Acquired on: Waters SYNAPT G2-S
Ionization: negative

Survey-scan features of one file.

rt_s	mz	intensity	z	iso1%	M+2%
109	379.067	6.9e3	-	-	-
109	509.056	6.8e3	-	-	-
109	131.035	4.0e3	-	-	-
109	159.032	3.9e3	-	-	-
109	333.027	3.9e3	-	-	-
109	124.040	3.0e3	-	-	-
109	193.035	3.0e3	-	-	-
109	306.082	2.2e3	-	-	-
109	246.043	2.2e3	-	-	-
109	270.108	2.1e3	-	-	-
109	230.103	1.2e3	-	-	-
110	282.064	7.7e3	-	-	-
110	197.045	7.1e3	-	-	-
110	328.066	6.1e3	-	-	-
110	389.070	5.0e3	-	-	-
110	399.090	4.2e3	-	-	-
110	322.094	4.2e3	-	-	-
110	495.147	4.1e3	-	-	-
110	352.103	3.8e3	-	-	-
110	313.056	3.5e3	-	-	-
110	274.038	3.5e3	-	-	-
110	371.096	3.3e3	-	-	-
110	461.125	3.3e3	-	-	-
110	275.113	3.2e3	-	-	-
110	212.002	2.6e3	-	-	-
110	277.119	2.0e3	-	-	-
110	350.087	1.9e3	-	-	-
110	317.034	8.8e2	-	-	-
112	291.016	6.0e3	-	-	-
112	176.036	5.8e3	-	-	-
112	245.012	5.0e3	-	-	-
112	264.090	4.1e3	-	-	-
112	128.035	3.9e3	-	-	-
112	449.036	3.6e3	-	-	-
112	194.045	3.1e3	-	-	-
112	272.022	1.8e3	-	-	-
112	362.092	1.3e3	-	-	-
113	332.043	4.4e3	-	-	-
113	514.989	2.8e3	-	-	-
113	149.024	2.3e3	-	-	-
114	303.017	4.1e3	-	-	-
114	321.063	2.0e3	-	-	-
114	682.108	1.8e3	-	-	-
114	545.056	1.7e3	-	-	-
114	437.073	1.7e3	-	-	-
114	225.076	1.3e3	-	-	-
115	415.085	6.8e3	-	-	-
115	202.017	6.4e3	-	-	-
115	152.035	6.3e3	-	-	-
115	287.022	5.5e3	-	-	-
115	227.103	3.7e3	-	-	-
115	294.100	2.4e3	-	-	-
115	347.133	1.6e3	-	-	-
115	433.133	1.4e3	-	-	-
115	408.065	1.1e3	-	-	-
116	206.045	5.9e3	-	-	-
116	369.080	5.8e3	-	-	-
116	275.022	5.5e3	-	-	-
116	203.997	5.1e3	-	-	-
116	280.084	3.2e3	-	-	-
116	262.986	3.1e3	-	-	-
116	284.124	2.5e3	-	-	-
116	421.041	1.7e3	-	-	-
116	639.114	1.7e3	-	-	-
116	479.107	1.3e3	-	-	-
116	147.031	1.2e3	-	-	-
117	339.065	2.8e3	-	-	-
117	369.025	1.0e3	-	-	-
118	284.025	5.7e3	-	-	-
118	249.006	4.5e3	-	-	-
118	264.090	4.2e3	-	-	-
118	407.063	4.0e3	-	-	-
118	309.010	3.2e3	-	-	-
118	610.143	2.1e3	-	-	-
118	263.022	1.6e3	-	-	-
118	433.041	8.2e2	-	-	-
118	419.152	5.6e2	-	-	-
119	399.091	7.7e3	-	-	-
119	543.040	4.1e3	-	-	-
119	193.035	3.7e3	-	-	-
119	333.118	2.6e3	-	-	-
119	234.079	2.4e3	-	-	-
119	417.100	2.1e3	-	-	-
119	291.053	1.6e3	-	-	-
119	302.069	1.5e3	-	-	-
119	202.108	1.4e3	-	-	-
119	198.077	8.8e2	-	-	-
119	200.987	6.3e2	-	-	-
120	322.131	5.6e3	-	-	-
120	300.017	4.6e3	-	-	-
120	149.026	4.3e3	-	-	-
120	361.112	4.1e3	-	-	-
120	429.100	4.0e3	-	-	-
120	261.087	3.8e3	-	-	-
120	277.001	3.6e3	-	-	-
120	373.095	3.4e3	-	-	-
120	419.189	3.1e3	-	-	-
120	197.045	2.3e3	-	-	-
120	240.980	2.2e3	-	-	-
120	348.111	2.1e3	-	-	-
120	499.088	2.1e3	-	-	-
120	128.035	2.1e3	-	-	-
120	403.194	2.0e3	-	-	-
120	322.095	1.7e3	-	-	-
120	253.050	1.5e3	-	-	-
120	304.084	1.4e3	-	-	-
120	215.092	1.4e3	-	-	-
120	392.135	1.1e3	-	-	-
120	453.032	9.9e2	-	-	-
120	395.095	9.9e2	-	-	-
120	715.224	9.1e2	-	-	-
120	195.030	8.7e2	-	-	-
120	219.124	7.2e2	-	-	-
120	391.121	5.8e2	-	-	-
121	313.055	5.6e3	-	-	-
121	417.173	4.2e3	1	17	-
121	343.101	3.8e3	-	-	-
121	288.090	3.5e3	-	-	-
121	447.090	3.4e3	-	-	-
121	355.103	3.1e3	-	-	-
121	121.029	3.0e3	-	-	-
121	162.023	2.7e3	-	-	-
121	337.148	2.6e3	-	-	-
121	209.030	2.5e3	-	-	-
121	357.080	2.4e3	-	-	-
121	336.112	2.4e3	-	-	-
121	252.087	2.3e3	-	-	-
121	463.085	1.9e3	-	-	-
121	353.084	1.4e3	-	-	-
121	220.064	1.3e3	-	-	-
121	345.114	1.0e3	-	-	-
121	431.153	9.2e2	-	-	-
121	403.121	6.3e2	-	-	-
123	156.066	4.8e3	-	-	-
123	222.077	3.5e3	-	-	-
123	338.125	2.0e3	-	-	-
123	123.008	1.8e3	-	-	-
123	231.033	1.8e3	-	-	-
123	209.045	1.8e3	-	-	-
123	261.043	1.6e3	-	-	-
123	555.040	7.2e2	-	-	-
124	133.029	6.4e3	-	-	-
124	149.060	5.4e3	-	-	-
124	229.017	5.1e3	-	-	-
124	329.085	5.0e3	-	-	-
124	307.085	4.4e3	-	-	-
124	457.179	3.4e3	-	-	-
124	290.033	2.2e3	-	-	-
124	320.116	5.0e2	-	-	-
125	269.045	7.0e3	1	16	-
125	191.035	5.7e3	-	-	-
125	365.143	3.9e3	-	-	-
125	195.066	3.7e3	-	-	-
125	623.120	3.4e3	-	-	-
125	256.975	3.2e3	-	-	-
125	290.069	3.2e3	-	-	-
125	289.001	3.0e3	-	-	-
125	335.022	2.9e3	-	-	-
125	349.000	1.9e3	-	-	-
125	211.061	1.5e3	-	-	-
125	419.020	1.0e3	-	-	-
125	523.142	8.1e2	-	-	-
125	378.157	6.7e2	-	-	-
126	609.140	7.3e3	-	-	-
126	387.128	6.0e3	-	-	-
126	291.017	4.1e3	-	-	-
126	244.028	3.9e3	-	-	-
126	324.057	3.7e3	-	-	-
126	317.032	3.0e3	-	-	-
126	582.086	2.4e3	-	-	-
126	256.028	2.1e3	-	-	-
126	159.032	1.1e3	-	-	-
126	637.097	9.7e2	-	-	-
126	589.116	9.5e2	-	-	-
126	369.080	9.3e2	-	-	-
126	361.148	8.7e2	-	-	-
127	315.017	5.6e3	-	-	-
127	266.993	4.0e3	-	-	-
127	167.035	3.6e3	-	-	-
127	277.001	3.0e3	-	-	-
127	264.984	2.7e3	-	-	-
127	211.027	1.9e3	-	-	-
127	218.012	1.6e3	-	-	-
127	189.114	1.4e3	-	-	-
127	258.134	1.2e3	-	-	-
127	376.139	9.5e2	-	-	-
127	147.046	8.6e2	-	-	-
128	153.019	7.0e3	-	-	-
128	274.986	3.7e3	-	-	-
128	395.027	1.6e3	-	-	-
128	634.184	1.2e3	-	-	-
128	541.025	1.2e3	-	-	-
128	559.105	1.1e3	-	-	-
128	661.174	8.1e2	-	-	-
128	286.040	6.2e2	-	-	-
129	137.061	4.3e3	-	-	-
129	495.973	3.8e3	-	-	-
129	467.119	2.7e3	-	-	-
129	212.412	2.3e3	-	-	-
129	299.022	1.8e3	-	-	-
